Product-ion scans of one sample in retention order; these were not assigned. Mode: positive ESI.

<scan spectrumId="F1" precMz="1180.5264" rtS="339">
<peaks>
  <p mz="115.0535" intensity="192"/>
  <p mz="185.0969" intensity="207"/>
  <p mz="197.1311" intensity="197"/>
  <p mz="219.1127" intensity="244"/>
  <p mz="245.1273" intensity="233"/>
  <p mz="299.1732" intensity="212"/>
  <p mz="443.2558" intensity="332"/>
  <p mz="825.3571" intensity="244"/>
  <p mz="885.3943" intensity="223"/>
  <p mz="945.4138" intensity="197"/>
  <p mz="1005.4339" intensity="430"/>
  <p mz="1006.4268" intensity="228"/>
  <p mz="1065.4467" intensity="285"/>
  <p mz="1180.5317" intensity="1000"/>
</peaks>
</scan>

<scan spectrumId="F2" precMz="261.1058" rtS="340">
<peaks>
  <p mz="101.0866" intensity="1000"/>
  <p mz="107.0847" intensity="767"/>
  <p mz="119.0883" intensity="733"/>
  <p mz="127.0808" intensity="867"/>
  <p mz="165.1174" intensity="667"/>
  <p mz="179.1744" intensity="900"/>
  <p mz="183.0970" intensity="667"/>
  <p mz="185.1040" intensity="833"/>
  <p mz="197.0071" intensity="800"/>
  <p mz="207.1411" intensity="667"/>
  <p mz="209.1547" intensity="667"/>
  <p mz="226.1188" intensity="767"/>
  <p mz="242.1114" intensity="733"/>
  <p mz="259.1462" intensity="733"/>
</peaks>
</scan>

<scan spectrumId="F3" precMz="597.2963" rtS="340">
<peaks>
  <p mz="119.0840" intensity="156"/>
  <p mz="163.0739" intensity="331"/>
  <p mz="317.0637" intensity="214"/>
  <p mz="337.1051" intensity="136"/>
  <p mz="337.2734" intensity="1000"/>
  <p mz="338.2800" intensity="253"/>
  <p mz="365.1346" intensity="136"/>
  <p mz="389.2748" intensity="136"/>
  <p mz="561.2885" intensity="241"/>
  <p mz="561.3667" intensity="198"/>
  <p mz="576.3713" intensity="136"/>
  <p mz="579.2917" intensity="187"/>
  <p mz="581.3322" intensity="214"/>
  <p mz="595.2982" intensity="136"/>
</peaks>
</scan>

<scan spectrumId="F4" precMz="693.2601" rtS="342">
<peaks>
  <p mz="141.0877" intensity="130"/>
  <p mz="159.1191" intensity="73"/>
  <p mz="162.1353" intensity="103"/>
  <p mz="163.0704" intensity="95"/>
  <p mz="204.9801" intensity="73"/>
  <p mz="304.2121" intensity="81"/>
  <p mz="345.2713" intensity="73"/>
  <p mz="351.1183" intensity="771"/>
  <p mz="352.1189" intensity="181"/>
  <p mz="365.1352" intensity="1000"/>
  <p mz="366.1381" intensity="381"/>
  <p mz="641.4249" intensity="97"/>
  <p mz="659.4410" intensity="78"/>
  <p mz="674.4517" intensity="78"/>
</peaks>
</scan>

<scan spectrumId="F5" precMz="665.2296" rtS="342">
<peaks>
  <p mz="152.1193" intensity="62"/>
  <p mz="238.2317" intensity="62"/>
  <p mz="267.1338" intensity="101"/>
  <p mz="268.1648" intensity="62"/>
  <p mz="337.1040" intensity="650"/>
  <p mz="338.1054" intensity="199"/>
  <p mz="339.1830" intensity="78"/>
  <p mz="351.1182" intensity="1000"/>
  <p mz="352.1212" intensity="197"/>
  <p mz="353.1332" intensity="78"/>
  <p mz="425.2874" intensity="64"/>
  <p mz="645.4403" intensity="64"/>
  <p mz="663.3301" intensity="110"/>
  <p mz="663.4459" intensity="73"/>
</peaks>
</scan>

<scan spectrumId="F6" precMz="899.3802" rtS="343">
<peaks>
  <p mz="105.0653" intensity="86"/>
  <p mz="128.0595" intensity="74"/>
  <p mz="145.1021" intensity="98"/>
  <p mz="159.1128" intensity="68"/>
  <p mz="171.1156" intensity="78"/>
  <p mz="221.1318" intensity="68"/>
  <p mz="249.1570" intensity="82"/>
  <p mz="277.1946" intensity="80"/>
  <p mz="335.1723" intensity="66"/>
  <p mz="337.2104" intensity="144"/>
  <p mz="539.2651" intensity="146"/>
  <p mz="659.2949" intensity="72"/>
  <p mz="897.4022" intensity="78"/>
  <p mz="899.3885" intensity="1000"/>
</peaks>
</scan>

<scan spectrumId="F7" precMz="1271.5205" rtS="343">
<peaks>
  <p mz="117.0703" intensity="142"/>
  <p mz="409.2525" intensity="113"/>
  <p mz="469.2740" intensity="129"/>
  <p mz="709.3750" intensity="111"/>
  <p mz="731.3481" intensity="109"/>
  <p mz="911.4001" intensity="118"/>
  <p mz="971.4346" intensity="155"/>
  <p mz="1032.4441" intensity="135"/>
  <p mz="1091.4760" intensity="192"/>
  <p mz="1151.4937" intensity="294"/>
  <p mz="1152.4868" intensity="172"/>
  <p mz="1211.4983" intensity="227"/>
  <p mz="1267.5942" intensity="137"/>
  <p mz="1271.5321" intensity="1000"/>
</peaks>
</scan>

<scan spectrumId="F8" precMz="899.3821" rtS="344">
<peaks>
  <p mz="117.0686" intensity="58"/>
  <p mz="129.0724" intensity="66"/>
  <p mz="130.0742" intensity="74"/>
  <p mz="184.0744" intensity="78"/>
  <p mz="193.0998" intensity="64"/>
  <p mz="209.1301" intensity="102"/>
  <p mz="277.1931" intensity="92"/>
  <p mz="337.2206" intensity="78"/>
  <p mz="398.2354" intensity="58"/>
  <p mz="539.2562" intensity="61"/>
  <p mz="540.2571" intensity="64"/>
  <p mz="599.2814" intensity="117"/>
  <p mz="819.3780" intensity="111"/>
  <p mz="899.3894" intensity="1000"/>
</peaks>
</scan>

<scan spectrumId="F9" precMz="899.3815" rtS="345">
<peaks>
  <p mz="105.0687" intensity="86"/>
  <p mz="129.0686" intensity="108"/>
  <p mz="199.1499" intensity="86"/>
  <p mz="235.1447" intensity="113"/>
  <p mz="277.1893" intensity="113"/>
  <p mz="337.2125" intensity="251"/>
  <p mz="427.2084" intensity="97"/>
  <p mz="479.2430" intensity="127"/>
  <p mz="557.2994" intensity="97"/>
  <p mz="561.3525" intensity="89"/>
  <p mz="659.2877" intensity="84"/>
  <p mz="719.3286" intensity="92"/>
  <p mz="896.4454" intensity="86"/>
  <p mz="899.3866" intensity="1000"/>
</peaks>
</scan>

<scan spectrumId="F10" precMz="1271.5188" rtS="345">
<peaks>
  <p mz="529.2909" intensity="119"/>
  <p mz="911.4008" intensity="110"/>
  <p mz="971.4280" intensity="112"/>
  <p mz="972.4189" intensity="108"/>
  <p mz="1031.4327" intensity="203"/>
  <p mz="1091.4697" intensity="380"/>
  <p mz="1092.4794" intensity="168"/>
  <p mz="1151.4895" intensity="300"/>
  <p mz="1152.4869" intensity="222"/>
  <p mz="1211.4996" intensity="287"/>
  <p mz="1212.5068" intensity="184"/>
  <p mz="1213.5134" intensity="214"/>
  <p mz="1267.5746" intensity="127"/>
  <p mz="1271.5287" intensity="1000"/>
</peaks>
</scan>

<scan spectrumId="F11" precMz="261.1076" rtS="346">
<peaks>
  <p mz="107.0795" intensity="53"/>
  <p mz="123.0827" intensity="53"/>
  <p mz="193.0806" intensity="53"/>
  <p mz="193.1359" intensity="62"/>
  <p mz="207.1308" intensity="55"/>
  <p mz="209.1554" intensity="110"/>
  <p mz="213.0857" intensity="57"/>
  <p mz="221.0704" intensity="62"/>
  <p mz="221.1591" intensity="60"/>
  <p mz="223.0983" intensity="55"/>
  <p mz="225.1477" intensity="66"/>
  <p mz="227.1678" intensity="108"/>
  <p mz="258.1895" intensity="57"/>
  <p mz="261.1086" intensity="1000"/>
</peaks>
</scan>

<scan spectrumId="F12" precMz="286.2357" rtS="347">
<peaks>
  <p mz="105.0327" intensity="402"/>
  <p mz="109.1017" intensity="96"/>
  <p mz="125.0936" intensity="50"/>
  <p mz="135.1161" intensity="52"/>
  <p mz="163.0750" intensity="1000"/>
  <p mz="164.0798" intensity="139"/>
  <p mz="177.1624" intensity="46"/>
  <p mz="197.1044" intensity="50"/>
  <p mz="217.1936" intensity="48"/>
  <p mz="233.1924" intensity="61"/>
  <p mz="235.2645" intensity="46"/>
  <p mz="251.1053" intensity="48"/>
  <p mz="251.1965" intensity="66"/>
  <p mz="270.2177" intensity="46"/>
</peaks>
</scan>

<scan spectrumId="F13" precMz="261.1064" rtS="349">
<peaks>
  <p mz="99.0797" intensity="59"/>
  <p mz="113.0993" intensity="56"/>
  <p mz="123.1204" intensity="56"/>
  <p mz="125.0940" intensity="56"/>
  <p mz="136.1155" intensity="56"/>
  <p mz="169.0103" intensity="56"/>
  <p mz="207.1322" intensity="63"/>
  <p mz="209.1522" intensity="87"/>
  <p mz="210.1533" intensity="61"/>
  <p mz="233.1896" intensity="54"/>
  <p mz="243.0680" intensity="54"/>
  <p mz="259.0916" intensity="87"/>
  <p mz="259.1683" intensity="59"/>
  <p mz="261.1090" intensity="1000"/>
</peaks>
</scan>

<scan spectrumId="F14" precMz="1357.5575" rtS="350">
<peaks>
  <p mz="193.1033" intensity="167"/>
  <p mz="998.4600" intensity="202"/>
  <p mz="1117.4751" intensity="163"/>
  <p mz="1177.5105" intensity="380"/>
  <p mz="1178.4971" intensity="209"/>
  <p mz="1237.5276" intensity="430"/>
  <p mz="1238.5458" intensity="205"/>
  <p mz="1239.5382" intensity="221"/>
  <p mz="1297.5619" intensity="753"/>
  <p mz="1298.5599" intensity="365"/>
  <p mz="1299.5333" intensity="205"/>
  <p mz="1353.6128" intensity="190"/>
  <p mz="1354.6194" intensity="213"/>
  <p mz="1357.5717" intensity="1000"/>
</peaks>
</scan>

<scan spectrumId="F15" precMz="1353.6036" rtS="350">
<peaks>
  <p mz="207.1126" intensity="240"/>
  <p mz="435.2644" intensity="260"/>
  <p mz="496.3488" intensity="247"/>
  <p mz="615.3358" intensity="310"/>
  <p mz="998.4388" intensity="240"/>
  <p mz="1117.4777" intensity="266"/>
  <p mz="1177.4948" intensity="316"/>
  <p mz="1178.5155" intensity="399"/>
  <p mz="1237.5117" intensity="588"/>
  <p mz="1238.5410" intensity="519"/>
  <p mz="1297.5431" intensity="1000"/>
  <p mz="1298.5564" intensity="519"/>
  <p mz="1299.5702" intensity="285"/>
  <p mz="1353.6204" intensity="374"/>
</peaks>
</scan>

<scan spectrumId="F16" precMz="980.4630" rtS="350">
<peaks>
  <p mz="119.0855" intensity="218"/>
  <p mz="129.0676" intensity="224"/>
  <p mz="143.0872" intensity="249"/>
  <p mz="157.0995" intensity="236"/>
  <p mz="181.1034" intensity="230"/>
  <p mz="195.1198" intensity="224"/>
  <p mz="303.2090" intensity="352"/>
  <p mz="363.2320" intensity="303"/>
  <p mz="565.2882" intensity="230"/>
  <p mz="603.3188" intensity="236"/>
  <p mz="625.2931" intensity="291"/>
  <p mz="663.3247" intensity="394"/>
  <p mz="903.4211" intensity="533"/>
  <p mz="980.4680" intensity="1000"/>
</peaks>
</scan>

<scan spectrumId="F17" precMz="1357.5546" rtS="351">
<peaks>
  <p mz="735.3675" intensity="99"/>
  <p mz="937.3977" intensity="127"/>
  <p mz="1057.4500" intensity="134"/>
  <p mz="1177.4943" intensity="123"/>
  <p mz="1178.4977" intensity="132"/>
  <p mz="1237.5323" intensity="384"/>
  <p mz="1238.5303" intensity="235"/>
  <p mz="1297.5444" intensity="250"/>
  <p mz="1298.5646" intensity="147"/>
  <p mz="1299.5596" intensity="101"/>
  <p mz="1353.6183" intensity="138"/>
  <p mz="1354.6174" intensity="169"/>
  <p mz="1355.6239" intensity="86"/>
  <p mz="1357.5693" intensity="1000"/>
</peaks>
</scan>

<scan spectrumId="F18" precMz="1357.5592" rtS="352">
<peaks>
  <p mz="195.1162" intensity="121"/>
  <p mz="555.3097" intensity="133"/>
  <p mz="817.3839" intensity="109"/>
  <p mz="1057.4722" intensity="145"/>
  <p mz="1118.4918" intensity="109"/>
  <p mz="1177.5007" intensity="236"/>
  <p mz="1237.5421" intensity="190"/>
  <p mz="1238.5305" intensity="130"/>
  <p mz="1239.5336" intensity="115"/>
  <p mz="1297.5471" intensity="326"/>
  <p mz="1298.5442" intensity="329"/>
  <p mz="1299.5498" intensity="142"/>
  <p mz="1353.6127" intensity="178"/>
  <p mz="1357.5691" intensity="1000"/>
</peaks>
</scan>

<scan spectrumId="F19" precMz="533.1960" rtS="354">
<peaks>
  <p mz="105.0326" intensity="222"/>
  <p mz="106.0370" intensity="25"/>
  <p mz="160.9911" intensity="23"/>
  <p mz="163.0738" intensity="193"/>
  <p mz="197.0092" intensity="17"/>
  <p mz="362.1274" intensity="1000"/>
  <p mz="363.1288" intensity="149"/>
  <p mz="364.1261" intensity="40"/>
  <p mz="399.1085" intensity="28"/>
  <p mz="503.1372" intensity="272"/>
  <p mz="504.1407" intensity="97"/>
  <p mz="505.1445" intensity="19"/>
  <p mz="521.1454" intensity="22"/>
  <p mz="531.3648" intensity="29"/>
</peaks>
</scan>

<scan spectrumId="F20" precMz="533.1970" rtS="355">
<peaks>
  <p mz="105.0324" intensity="185"/>
  <p mz="106.0347" intensity="20"/>
  <p mz="163.0744" intensity="115"/>
  <p mz="197.0110" intensity="20"/>
  <p mz="359.0786" intensity="20"/>
  <p mz="362.1274" intensity="1000"/>
  <p mz="363.1290" intensity="140"/>
  <p mz="364.1213" intensity="40"/>
  <p mz="399.1060" intensity="32"/>
  <p mz="503.1343" intensity="188"/>
  <p mz="504.1380" intensity="90"/>
  <p mz="515.3273" intensity="27"/>
  <p mz="515.3854" intensity="18"/>
  <p mz="531.3611" intensity="41"/>
</peaks>
</scan>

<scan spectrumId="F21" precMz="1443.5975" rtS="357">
<peaks>
  <p mz="263.1521" intensity="75"/>
  <p mz="355.2019" intensity="80"/>
  <p mz="752.4539" intensity="75"/>
  <p mz="1205.5256" intensity="78"/>
  <p mz="1263.5461" intensity="132"/>
  <p mz="1264.5389" intensity="88"/>
  <p mz="1323.5576" intensity="130"/>
  <p mz="1324.5717" intensity="188"/>
  <p mz="1383.5723" intensity="220"/>
  <p mz="1384.5942" intensity="340"/>
  <p mz="1385.5997" intensity="85"/>
  <p mz="1439.6587" intensity="213"/>
  <p mz="1440.6633" intensity="90"/>
  <p mz="1443.6023" intensity="1000"/>
</peaks>
</scan>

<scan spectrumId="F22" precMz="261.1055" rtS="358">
<peaks>
  <p mz="109.1010" intensity="567"/>
  <p mz="110.1043" intensity="567"/>
  <p mz="133.1030" intensity="567"/>
  <p mz="137.1333" intensity="567"/>
  <p mz="146.9919" intensity="567"/>
  <p mz="167.9985" intensity="567"/>
  <p mz="207.1362" intensity="622"/>
  <p mz="209.1486" intensity="1000"/>
  <p mz="218.1568" intensity="648"/>
  <p mz="225.1344" intensity="622"/>
  <p mz="226.1633" intensity="622"/>
  <p mz="227.1679" intensity="756"/>
  <p mz="242.1358" intensity="810"/>
  <p mz="245.0712" intensity="676"/>
</peaks>
</scan>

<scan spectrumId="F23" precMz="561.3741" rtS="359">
<peaks>
  <p mz="123.0762" intensity="80"/>
  <p mz="133.0833" intensity="108"/>
  <p mz="151.1085" intensity="93"/>
  <p mz="261.1054" intensity="95"/>
  <p mz="267.1545" intensity="111"/>
  <p mz="277.2099" intensity="90"/>
  <p mz="345.1926" intensity="95"/>
  <p mz="524.3303" intensity="85"/>
  <p mz="541.3251" intensity="113"/>
  <p mz="543.3277" intensity="90"/>
  <p mz="552.8647" intensity="188"/>
  <p mz="553.3598" intensity="98"/>
  <p mz="559.4680" intensity="85"/>
  <p mz="561.3785" intensity="1000"/>
</peaks>
</scan>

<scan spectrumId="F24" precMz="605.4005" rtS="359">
<peaks>
  <p mz="227.1660" intensity="107"/>
  <p mz="261.1095" intensity="124"/>
  <p mz="262.1167" intensity="97"/>
  <p mz="267.1533" intensity="184"/>
  <p mz="295.2073" intensity="102"/>
  <p mz="299.1949" intensity="70"/>
  <p mz="337.1033" intensity="204"/>
  <p mz="338.1000" intensity="90"/>
  <p mz="365.1342" intensity="1000"/>
  <p mz="366.1409" intensity="296"/>
  <p mz="399.2369" intensity="95"/>
  <p mz="602.3463" intensity="141"/>
  <p mz="603.3802" intensity="180"/>
  <p mz="605.4062" intensity="219"/>
</peaks>
</scan>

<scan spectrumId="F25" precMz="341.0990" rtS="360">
<peaks>
  <p mz="105.0319" intensity="447"/>
  <p mz="106.0342" intensity="80"/>
  <p mz="115.0508" intensity="50"/>
  <p mz="149.0563" intensity="96"/>
  <p mz="163.0744" intensity="1000"/>
  <p mz="164.0762" intensity="100"/>
  <p mz="183.1345" intensity="78"/>
  <p mz="185.1336" intensity="41"/>
  <p mz="195.1390" intensity="46"/>
  <p mz="291.1546" intensity="45"/>
  <p mz="298.1060" intensity="48"/>
  <p mz="302.6682" intensity="43"/>
  <p mz="338.0984" intensity="70"/>
  <p mz="339.1070" intensity="93"/>
</peaks>
</scan>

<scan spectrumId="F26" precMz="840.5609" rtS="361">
<peaks>
  <p mz="93.0686" intensity="49"/>
  <p mz="121.0635" intensity="73"/>
  <p mz="163.0771" intensity="92"/>
  <p mz="163.1075" intensity="53"/>
  <p mz="183.1423" intensity="53"/>
  <p mz="227.1270" intensity="62"/>
  <p mz="233.1909" intensity="134"/>
  <p mz="286.0609" intensity="55"/>
  <p mz="303.0829" intensity="55"/>
  <p mz="365.1300" intensity="79"/>
  <p mz="519.2832" intensity="49"/>
  <p mz="610.2707" intensity="51"/>
  <p mz="823.5353" intensity="72"/>
  <p mz="840.5653" intensity="1000"/>
</peaks>
</scan>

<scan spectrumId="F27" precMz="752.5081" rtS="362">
<peaks>
  <p mz="103.0506" intensity="104"/>
  <p mz="121.0595" intensity="158"/>
  <p mz="147.0784" intensity="142"/>
  <p mz="163.0752" intensity="112"/>
  <p mz="183.0031" intensity="108"/>
  <p mz="183.1067" intensity="108"/>
  <p mz="208.0282" intensity="108"/>
  <p mz="233.1856" intensity="173"/>
  <p mz="411.1260" intensity="123"/>
  <p mz="415.2161" intensity="123"/>
  <p mz="456.0791" intensity="119"/>
  <p mz="735.4846" intensity="158"/>
  <p mz="750.4715" intensity="177"/>
  <p mz="752.5089" intensity="1000"/>
</peaks>
</scan>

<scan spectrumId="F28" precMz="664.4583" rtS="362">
<peaks>
  <p mz="105.0352" intensity="146"/>
  <p mz="121.0628" intensity="111"/>
  <p mz="233.1871" intensity="113"/>
  <p mz="245.0687" intensity="85"/>
  <p mz="319.2201" intensity="90"/>
  <p mz="343.1523" intensity="93"/>
  <p mz="365.1340" intensity="1000"/>
  <p mz="366.1366" intensity="151"/>
  <p mz="463.2886" intensity="88"/>
  <p mz="494.2522" intensity="108"/>
  <p mz="535.3174" intensity="93"/>
  <p mz="647.4275" intensity="203"/>
  <p mz="648.4338" intensity="95"/>
  <p mz="664.4589" intensity="741"/>
</peaks>
</scan>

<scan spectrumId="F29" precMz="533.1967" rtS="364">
<peaks>
  <p mz="105.0330" intensity="183"/>
  <p mz="160.9901" intensity="15"/>
  <p mz="163.0749" intensity="116"/>
  <p mz="301.1085" intensity="15"/>
  <p mz="362.1277" intensity="1000"/>
  <p mz="363.1288" intensity="122"/>
  <p mz="364.1255" intensity="22"/>
  <p mz="381.1015" intensity="73"/>
  <p mz="382.1042" intensity="28"/>
  <p mz="399.1115" intensity="94"/>
  <p mz="400.1117" intensity="28"/>
  <p mz="503.1373" intensity="155"/>
  <p mz="504.1414" intensity="34"/>
  <p mz="521.1476" intensity="30"/>
</peaks>
</scan>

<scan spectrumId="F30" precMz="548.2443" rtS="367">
<peaks>
  <p mz="105.0331" intensity="696"/>
  <p mz="149.0566" intensity="146"/>
  <p mz="163.0745" intensity="1000"/>
  <p mz="164.0773" intensity="215"/>
  <p mz="193.0883" intensity="161"/>
  <p mz="211.9768" intensity="150"/>
  <p mz="229.9855" intensity="231"/>
  <p mz="310.0474" intensity="181"/>
  <p mz="328.0562" intensity="196"/>
  <p mz="351.1438" intensity="177"/>
  <p mz="379.1169" intensity="150"/>
  <p mz="414.0703" intensity="150"/>
  <p mz="527.3152" intensity="146"/>
  <p mz="529.3840" intensity="135"/>
</peaks>
</scan>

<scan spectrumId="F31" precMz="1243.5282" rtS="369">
<peaks>
  <p mz="133.0983" intensity="156"/>
  <p mz="197.1297" intensity="149"/>
  <p mz="247.1545" intensity="149"/>
  <p mz="267.1686" intensity="145"/>
  <p mz="309.1737" intensity="118"/>
  <p mz="502.2931" intensity="131"/>
  <p mz="621.3322" intensity="149"/>
  <p mz="682.3852" intensity="131"/>
  <p mz="1003.4384" intensity="190"/>
  <p mz="1063.4666" intensity="142"/>
  <p mz="1123.5063" intensity="266"/>
  <p mz="1124.4839" intensity="242"/>
  <p mz="1184.5161" intensity="211"/>
  <p mz="1243.5363" intensity="1000"/>
</peaks>
</scan>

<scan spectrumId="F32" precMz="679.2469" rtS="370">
<peaks>
  <p mz="109.1025" intensity="28"/>
  <p mz="163.0724" intensity="19"/>
  <p mz="164.0797" intensity="18"/>
  <p mz="293.2036" intensity="20"/>
  <p mz="335.2087" intensity="25"/>
  <p mz="337.1035" intensity="417"/>
  <p mz="337.2054" intensity="23"/>
  <p mz="338.1078" intensity="61"/>
  <p mz="352.2070" intensity="18"/>
  <p mz="365.1353" intensity="1000"/>
  <p mz="366.1377" intensity="265"/>
  <p mz="367.1451" intensity="49"/>
  <p mz="368.1460" intensity="21"/>
  <p mz="662.4263" intensity="18"/>
</peaks>
</scan>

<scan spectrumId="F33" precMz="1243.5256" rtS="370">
<peaks>
  <p mz="234.1377" intensity="106"/>
  <p mz="364.2404" intensity="122"/>
  <p mz="399.2511" intensity="125"/>
  <p mz="883.4110" intensity="227"/>
  <p mz="884.4142" intensity="150"/>
  <p mz="1003.4507" intensity="112"/>
  <p mz="1004.4440" intensity="196"/>
  <p mz="1063.4789" intensity="156"/>
  <p mz="1123.5082" intensity="299"/>
  <p mz="1124.5048" intensity="230"/>
  <p mz="1125.4946" intensity="109"/>
  <p mz="1183.5111" intensity="277"/>
  <p mz="1240.5886" intensity="115"/>
  <p mz="1243.5308" intensity="1000"/>
</peaks>
</scan>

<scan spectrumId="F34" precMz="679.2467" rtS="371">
<peaks>
  <p mz="105.0327" intensity="41"/>
  <p mz="125.0989" intensity="39"/>
  <p mz="147.1148" intensity="43"/>
  <p mz="295.1949" intensity="34"/>
  <p mz="337.1033" intensity="515"/>
  <p mz="338.1064" intensity="120"/>
  <p mz="339.1127" intensity="34"/>
  <p mz="365.1348" intensity="1000"/>
  <p mz="366.1379" intensity="235"/>
  <p mz="367.1412" intensity="46"/>
  <p mz="379.2484" intensity="62"/>
  <p mz="383.2410" intensity="39"/>
  <p mz="675.3655" intensity="52"/>
  <p mz="677.4483" intensity="45"/>
</peaks>
</scan>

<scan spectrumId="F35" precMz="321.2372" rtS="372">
<peaks>
  <p mz="103.0548" intensity="86"/>
  <p mz="111.1182" intensity="172"/>
  <p mz="165.1261" intensity="92"/>
  <p mz="169.1237" intensity="80"/>
  <p mz="181.1566" intensity="80"/>
  <p mz="185.1467" intensity="127"/>
  <p mz="193.1573" intensity="136"/>
  <p mz="245.2240" intensity="207"/>
  <p mz="263.2366" intensity="192"/>
  <p mz="264.2411" intensity="169"/>
  <p mz="281.2411" intensity="169"/>
  <p mz="282.2462" intensity="83"/>
  <p mz="303.2289" intensity="257"/>
  <p mz="321.2384" intensity="1000"/>
</peaks>
</scan>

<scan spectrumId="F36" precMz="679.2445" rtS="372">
<peaks>
  <p mz="163.0727" intensity="62"/>
  <p mz="313.3792" intensity="37"/>
  <p mz="319.1917" intensity="61"/>
  <p mz="337.1021" intensity="655"/>
  <p mz="337.2031" intensity="50"/>
  <p mz="338.1034" intensity="135"/>
  <p mz="339.1160" intensity="49"/>
  <p mz="365.1347" intensity="1000"/>
  <p mz="366.1394" intensity="234"/>
  <p mz="367.1419" intensity="103"/>
  <p mz="468.7770" intensity="38"/>
  <p mz="471.3374" intensity="39"/>
  <p mz="676.4518" intensity="40"/>
  <p mz="677.4077" intensity="56"/>
</peaks>
</scan>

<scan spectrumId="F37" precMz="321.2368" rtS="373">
<peaks>
  <p mz="105.0706" intensity="60"/>
  <p mz="111.1181" intensity="60"/>
  <p mz="119.0832" intensity="88"/>
  <p mz="125.1312" intensity="60"/>
  <p mz="137.1027" intensity="74"/>
  <p mz="139.1480" intensity="165"/>
  <p mz="147.1133" intensity="64"/>
  <p mz="171.1411" intensity="60"/>
  <p mz="245.2246" intensity="117"/>
  <p mz="263.2365" intensity="198"/>
  <p mz="282.2391" intensity="84"/>
  <p mz="303.1785" intensity="86"/>
  <p mz="303.2271" intensity="79"/>
  <p mz="321.2365" intensity="1000"/>
</peaks>
</scan>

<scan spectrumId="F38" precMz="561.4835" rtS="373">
<peaks>
  <p mz="107.0855" intensity="105"/>
  <p mz="123.0793" intensity="76"/>
  <p mz="145.0983" intensity="151"/>
  <p mz="171.1151" intensity="78"/>
  <p mz="187.1130" intensity="78"/>
  <p mz="199.1104" intensity="97"/>
  <p mz="262.1128" intensity="103"/>
  <p mz="265.1085" intensity="70"/>
  <p mz="307.2566" intensity="157"/>
  <p mz="348.6854" intensity="76"/>
  <p mz="366.2343" intensity="70"/>
  <p mz="431.7649" intensity="73"/>
  <p mz="559.3039" intensity="124"/>
  <p mz="561.4865" intensity="1000"/>
</peaks>
</scan>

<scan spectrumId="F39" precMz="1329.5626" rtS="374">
<peaks>
  <p mz="245.1329" intensity="134"/>
  <p mz="247.1491" intensity="127"/>
  <p mz="327.2049" intensity="131"/>
  <p mz="1029.4718" intensity="198"/>
  <p mz="1089.4916" intensity="143"/>
  <p mz="1149.4979" intensity="178"/>
  <p mz="1209.5144" intensity="255"/>
  <p mz="1210.5338" intensity="198"/>
  <p mz="1211.5168" intensity="140"/>
  <p mz="1269.5403" intensity="188"/>
  <p mz="1270.5533" intensity="220"/>
  <p mz="1325.6050" intensity="169"/>
  <p mz="1326.6010" intensity="140"/>
  <p mz="1329.5621" intensity="1000"/>
</peaks>
</scan>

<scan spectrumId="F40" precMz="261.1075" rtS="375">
<peaks>
  <p mz="106.0736" intensity="45"/>
  <p mz="109.1017" intensity="55"/>
  <p mz="122.1030" intensity="46"/>
  <p mz="135.1150" intensity="37"/>
  <p mz="141.0912" intensity="37"/>
  <p mz="150.0177" intensity="43"/>
  <p mz="165.0785" intensity="39"/>
  <p mz="200.0739" intensity="66"/>
  <p mz="221.1441" intensity="50"/>
  <p mz="223.0879" intensity="61"/>
  <p mz="225.1445" intensity="39"/>
  <p mz="251.1050" intensity="41"/>
  <p mz="259.0952" intensity="53"/>
  <p mz="261.1092" intensity="1000"/>
</peaks>
</scan>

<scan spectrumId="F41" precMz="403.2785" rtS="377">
<peaks>
  <p mz="106.0716" intensity="75"/>
  <p mz="131.0851" intensity="78"/>
  <p mz="141.0510" intensity="91"/>
  <p mz="163.0743" intensity="226"/>
  <p mz="164.0752" intensity="103"/>
  <p mz="208.0427" intensity="85"/>
  <p mz="213.1174" intensity="78"/>
  <p mz="270.1478" intensity="85"/>
  <p mz="290.2014" intensity="81"/>
  <p mz="297.0809" intensity="94"/>
  <p mz="361.1765" intensity="78"/>
  <p mz="381.1212" intensity="103"/>
  <p mz="382.2799" intensity="81"/>
  <p mz="403.2809" intensity="1000"/>
</peaks>
</scan>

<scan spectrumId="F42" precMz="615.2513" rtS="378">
<peaks>
  <p mz="173.0961" intensity="71"/>
  <p mz="185.1335" intensity="115"/>
  <p mz="206.1205" intensity="67"/>
  <p mz="337.1034" intensity="1000"/>
  <p mz="338.1103" intensity="270"/>
  <p mz="389.2802" intensity="117"/>
  <p mz="577.3854" intensity="98"/>
  <p mz="578.3948" intensity="89"/>
  <p mz="595.3409" intensity="106"/>
  <p mz="595.3958" intensity="304"/>
  <p mz="596.3974" intensity="160"/>
  <p mz="597.3989" intensity="86"/>
  <p mz="613.4213" intensity="158"/>
  <p mz="613.4643" intensity="87"/>
</peaks>
</scan>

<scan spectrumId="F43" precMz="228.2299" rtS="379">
<peaks>
  <p mz="102.0884" intensity="25"/>
  <p mz="105.0331" intensity="35"/>
  <p mz="123.0497" intensity="24"/>
  <p mz="123.1159" intensity="22"/>
  <p mz="127.0783" intensity="22"/>
  <p mz="137.1286" intensity="24"/>
  <p mz="149.0594" intensity="142"/>
  <p mz="151.1109" intensity="37"/>
  <p mz="163.1482" intensity="34"/>
  <p mz="166.0612" intensity="28"/>
  <p mz="169.1188" intensity="38"/>
  <p mz="177.9892" intensity="26"/>
  <p mz="195.1128" intensity="48"/>
  <p mz="228.2315" intensity="1000"/>
</peaks>
</scan>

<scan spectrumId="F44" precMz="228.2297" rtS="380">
<peaks>
  <p mz="99.0419" intensity="126"/>
  <p mz="105.0355" intensity="72"/>
  <p mz="127.1127" intensity="112"/>
  <p mz="128.0797" intensity="98"/>
  <p mz="145.9258" intensity="63"/>
  <p mz="149.0619" intensity="141"/>
  <p mz="151.1110" intensity="69"/>
  <p mz="155.0661" intensity="63"/>
  <p mz="163.9420" intensity="66"/>
  <p mz="186.9555" intensity="144"/>
  <p mz="190.8603" intensity="69"/>
  <p mz="195.1163" intensity="195"/>
  <p mz="204.9715" intensity="72"/>
  <p mz="228.2314" intensity="1000"/>
</peaks>
</scan>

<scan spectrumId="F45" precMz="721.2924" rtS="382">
<peaks>
  <p mz="107.0868" intensity="126"/>
  <p mz="335.2598" intensity="135"/>
  <p mz="353.1960" intensity="139"/>
  <p mz="359.1966" intensity="156"/>
  <p mz="365.1366" intensity="1000"/>
  <p mz="366.1370" intensity="209"/>
  <p mz="379.1511" intensity="913"/>
  <p mz="380.1586" intensity="483"/>
  <p mz="415.2223" intensity="148"/>
  <p mz="458.3586" intensity="126"/>
  <p mz="705.4798" intensity="161"/>
  <p mz="707.4302" intensity="148"/>
  <p mz="718.4636" intensity="135"/>
  <p mz="719.2963" intensity="130"/>
</peaks>
</scan>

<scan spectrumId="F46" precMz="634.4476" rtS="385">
<peaks>
  <p mz="121.0620" intensity="97"/>
  <p mz="133.0846" intensity="82"/>
  <p mz="184.0703" intensity="81"/>
  <p mz="215.1369" intensity="70"/>
  <p mz="247.2071" intensity="77"/>
  <p mz="335.2524" intensity="66"/>
  <p mz="337.1030" intensity="227"/>
  <p mz="338.1037" intensity="81"/>
  <p mz="365.1337" intensity="132"/>
  <p mz="372.2369" intensity="66"/>
  <p mz="471.2906" intensity="64"/>
  <p mz="617.4260" intensity="260"/>
  <p mz="618.4269" intensity="156"/>
  <p mz="634.4550" intensity="1000"/>
</peaks>
</scan>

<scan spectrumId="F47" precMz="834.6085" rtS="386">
<peaks>
  <p mz="95.0488" intensity="93"/>
  <p mz="149.1305" intensity="90"/>
  <p mz="284.1611" intensity="97"/>
  <p mz="293.2071" intensity="129"/>
  <p mz="371.1693" intensity="97"/>
  <p mz="497.3612" intensity="104"/>
  <p mz="518.2964" intensity="97"/>
  <p mz="563.3618" intensity="143"/>
  <p mz="635.7219" intensity="93"/>
  <p mz="653.4183" intensity="108"/>
  <p mz="819.5603" intensity="97"/>
  <p mz="831.4999" intensity="136"/>
  <p mz="832.5918" intensity="140"/>
  <p mz="834.6130" intensity="1000"/>
</peaks>
</scan>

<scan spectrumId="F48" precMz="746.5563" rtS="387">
<peaks>
  <p mz="141.0960" intensity="51"/>
  <p mz="177.1139" intensity="73"/>
  <p mz="188.1072" intensity="58"/>
  <p mz="227.1263" intensity="62"/>
  <p mz="309.1806" intensity="54"/>
  <p mz="365.1340" intensity="60"/>
  <p mz="399.2414" intensity="62"/>
  <p mz="596.3579" intensity="56"/>
  <p mz="707.2833" intensity="58"/>
  <p mz="729.5339" intensity="155"/>
  <p mz="730.5316" intensity="86"/>
  <p mz="743.4175" intensity="82"/>
  <p mz="744.5489" intensity="172"/>
  <p mz="746.5609" intensity="1000"/>
</peaks>
</scan>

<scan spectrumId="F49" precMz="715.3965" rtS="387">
<peaks>
  <p mz="97.0987" intensity="188"/>
  <p mz="125.0936" intensity="119"/>
  <p mz="133.0875" intensity="108"/>
  <p mz="227.1297" intensity="123"/>
  <p mz="263.8361" intensity="112"/>
  <p mz="375.2448" intensity="138"/>
  <p mz="455.3708" intensity="1000"/>
  <p mz="456.3742" intensity="300"/>
  <p mz="457.3817" intensity="138"/>
  <p mz="471.3461" intensity="127"/>
  <p mz="695.4948" intensity="138"/>
  <p mz="703.9697" intensity="158"/>
  <p mz="712.4307" intensity="150"/>
  <p mz="712.9882" intensity="131"/>
</peaks>
</scan>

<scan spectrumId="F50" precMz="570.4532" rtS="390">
<peaks>
  <p mz="104.9941" intensity="105"/>
  <p mz="133.0392" intensity="126"/>
  <p mz="163.0130" intensity="105"/>
  <p mz="177.0453" intensity="135"/>
  <p mz="221.0616" intensity="206"/>
  <p mz="265.0684" intensity="185"/>
  <p mz="319.0365" intensity="105"/>
  <p mz="371.0944" intensity="314"/>
  <p mz="411.0942" intensity="169"/>
  <p mz="472.1161" intensity="114"/>
  <p mz="551.2183" intensity="271"/>
  <p mz="553.2339" intensity="1000"/>
  <p mz="554.2376" intensity="142"/>
  <p mz="568.2409" intensity="345"/>
</peaks>
</scan>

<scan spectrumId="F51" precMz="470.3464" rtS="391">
<peaks>
  <p mz="132.9922" intensity="160"/>
  <p mz="133.9888" intensity="73"/>
  <p mz="135.0168" intensity="71"/>
  <p mz="220.9821" intensity="70"/>
  <p mz="260.9218" intensity="102"/>
  <p mz="361.9569" intensity="73"/>
  <p mz="370.9709" intensity="105"/>
  <p mz="451.0396" intensity="146"/>
  <p mz="461.5075" intensity="1000"/>
  <p mz="462.0085" intensity="313"/>
  <p mz="462.5113" intensity="192"/>
  <p mz="463.9807" intensity="313"/>
  <p mz="464.4863" intensity="136"/>
  <p mz="467.9622" intensity="126"/>
</peaks>
</scan>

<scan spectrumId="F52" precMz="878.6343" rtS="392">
<peaks>
  <p mz="90.9909" intensity="617"/>
  <p mz="204.9570" intensity="321"/>
  <p mz="222.8912" intensity="321"/>
  <p mz="272.9755" intensity="296"/>
  <p mz="283.9726" intensity="296"/>
  <p mz="528.9454" intensity="309"/>
  <p mz="570.9732" intensity="309"/>
  <p mz="582.9362" intensity="309"/>
  <p mz="597.9161" intensity="333"/>
  <p mz="861.0049" intensity="1000"/>
  <p mz="861.9913" intensity="333"/>
  <p mz="875.7919" intensity="407"/>
  <p mz="876.0175" intensity="358"/>
  <p mz="876.9141" intensity="407"/>
</peaks>
</scan>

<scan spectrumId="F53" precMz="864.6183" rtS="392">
<peaks>
  <p mz="118.9646" intensity="634"/>
  <p mz="167.9719" intensity="634"/>
  <p mz="220.9756" intensity="1000"/>
  <p mz="264.9818" intensity="854"/>
  <p mz="419.2692" intensity="683"/>
  <p mz="458.9908" intensity="756"/>
  <p mz="462.9335" intensity="634"/>
  <p mz="464.9863" intensity="683"/>
  <p mz="508.7019" intensity="708"/>
  <p mz="848.9975" intensity="903"/>
  <p mz="861.0109" intensity="756"/>
  <p mz="862.9294" intensity="683"/>
  <p mz="862.9708" intensity="878"/>
  <p mz="863.0287" intensity="829"/>
</peaks>
</scan>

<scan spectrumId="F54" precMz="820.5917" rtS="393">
<peaks>
  <p mz="124.9272" intensity="347"/>
  <p mz="132.9925" intensity="934"/>
  <p mz="176.9856" intensity="387"/>
  <p mz="182.9749" intensity="427"/>
  <p mz="294.9822" intensity="373"/>
  <p mz="434.9176" intensity="360"/>
  <p mz="478.9516" intensity="440"/>
  <p mz="598.9034" intensity="360"/>
  <p mz="782.9266" intensity="387"/>
  <p mz="803.0027" intensity="613"/>
  <p mz="804.0038" intensity="600"/>
  <p mz="817.0075" intensity="1000"/>
  <p mz="818.0132" intensity="694"/>
  <p mz="818.8239" intensity="680"/>
</peaks>
</scan>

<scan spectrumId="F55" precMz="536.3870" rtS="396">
<peaks>
  <p mz="123.9904" intensity="97"/>
  <p mz="132.9893" intensity="206"/>
  <p mz="220.9791" intensity="126"/>
  <p mz="315.0766" intensity="78"/>
  <p mz="414.4732" intensity="83"/>
  <p mz="427.9551" intensity="80"/>
  <p mz="439.4485" intensity="76"/>
  <p mz="483.5114" intensity="81"/>
  <p mz="506.0037" intensity="83"/>
  <p mz="527.5018" intensity="1000"/>
  <p mz="528.0021" intensity="431"/>
  <p mz="528.5000" intensity="130"/>
  <p mz="530.4669" intensity="99"/>
  <p mz="533.0151" intensity="93"/>
</peaks>
</scan>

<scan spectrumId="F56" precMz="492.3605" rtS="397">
<peaks>
  <p mz="132.9919" intensity="149"/>
  <p mz="176.9863" intensity="90"/>
  <p mz="220.9829" intensity="71"/>
  <p mz="242.9802" intensity="119"/>
  <p mz="383.9637" intensity="74"/>
  <p mz="392.4674" intensity="254"/>
  <p mz="392.9691" intensity="94"/>
  <p mz="394.9459" intensity="110"/>
  <p mz="483.5070" intensity="1000"/>
  <p mz="484.0089" intensity="663"/>
  <p mz="484.5093" intensity="201"/>
  <p mz="485.0117" intensity="75"/>
  <p mz="485.9839" intensity="260"/>
  <p mz="486.4815" intensity="121"/>
</peaks>
</scan>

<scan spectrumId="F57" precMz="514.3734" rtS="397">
<peaks>
  <p mz="132.9906" intensity="285"/>
  <p mz="176.9858" intensity="121"/>
  <p mz="414.4632" intensity="145"/>
  <p mz="483.4970" intensity="76"/>
  <p mz="495.0386" intensity="291"/>
  <p mz="496.0431" intensity="140"/>
  <p mz="496.9996" intensity="119"/>
  <p mz="505.5055" intensity="762"/>
  <p mz="506.0028" intensity="309"/>
  <p mz="506.5089" intensity="123"/>
  <p mz="507.0104" intensity="75"/>
  <p mz="507.9815" intensity="121"/>
  <p mz="508.4836" intensity="76"/>
  <p mz="512.0515" intensity="1000"/>
</peaks>
</scan>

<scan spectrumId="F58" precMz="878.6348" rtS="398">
<peaks>
  <p mz="132.9909" intensity="660"/>
  <p mz="176.9839" intensity="207"/>
  <p mz="220.9837" intensity="142"/>
  <p mz="264.9751" intensity="219"/>
  <p mz="282.9497" intensity="142"/>
  <p mz="313.0504" intensity="154"/>
  <p mz="396.9507" intensity="150"/>
  <p mz="447.0435" intensity="142"/>
  <p mz="572.9474" intensity="126"/>
  <p mz="861.0021" intensity="1000"/>
  <p mz="862.0053" intensity="449"/>
  <p mz="862.9974" intensity="178"/>
  <p mz="874.8957" intensity="207"/>
  <p mz="875.9887" intensity="138"/>
</peaks>
</scan>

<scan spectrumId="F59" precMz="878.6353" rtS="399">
<peaks>
  <p mz="89.0006" intensity="153"/>
  <p mz="119.0013" intensity="158"/>
  <p mz="132.9912" intensity="305"/>
  <p mz="176.9896" intensity="283"/>
  <p mz="220.9812" intensity="181"/>
  <p mz="315.0686" intensity="175"/>
  <p mz="403.0532" intensity="226"/>
  <p mz="521.8975" intensity="175"/>
  <p mz="678.9311" intensity="226"/>
  <p mz="816.9971" intensity="158"/>
  <p mz="860.9956" intensity="1000"/>
  <p mz="862.0027" intensity="429"/>
  <p mz="863.0000" intensity="356"/>
  <p mz="876.8796" intensity="283"/>
</peaks>
</scan>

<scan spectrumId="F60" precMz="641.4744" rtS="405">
<peaks>
  <p mz="132.9902" intensity="667"/>
  <p mz="176.9846" intensity="802"/>
  <p mz="183.0796" intensity="444"/>
  <p mz="220.9811" intensity="532"/>
  <p mz="222.9853" intensity="349"/>
  <p mz="264.9728" intensity="468"/>
  <p mz="289.0083" intensity="349"/>
  <p mz="308.9682" intensity="421"/>
  <p mz="315.0640" intensity="976"/>
  <p mz="324.9671" intensity="849"/>
  <p mz="336.8659" intensity="444"/>
  <p mz="453.0177" intensity="452"/>
  <p mz="458.9524" intensity="905"/>
  <p mz="622.9819" intensity="1000"/>
</peaks>
</scan>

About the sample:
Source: Homo sapiens
Acquired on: maXis
Material: skin swab
Title: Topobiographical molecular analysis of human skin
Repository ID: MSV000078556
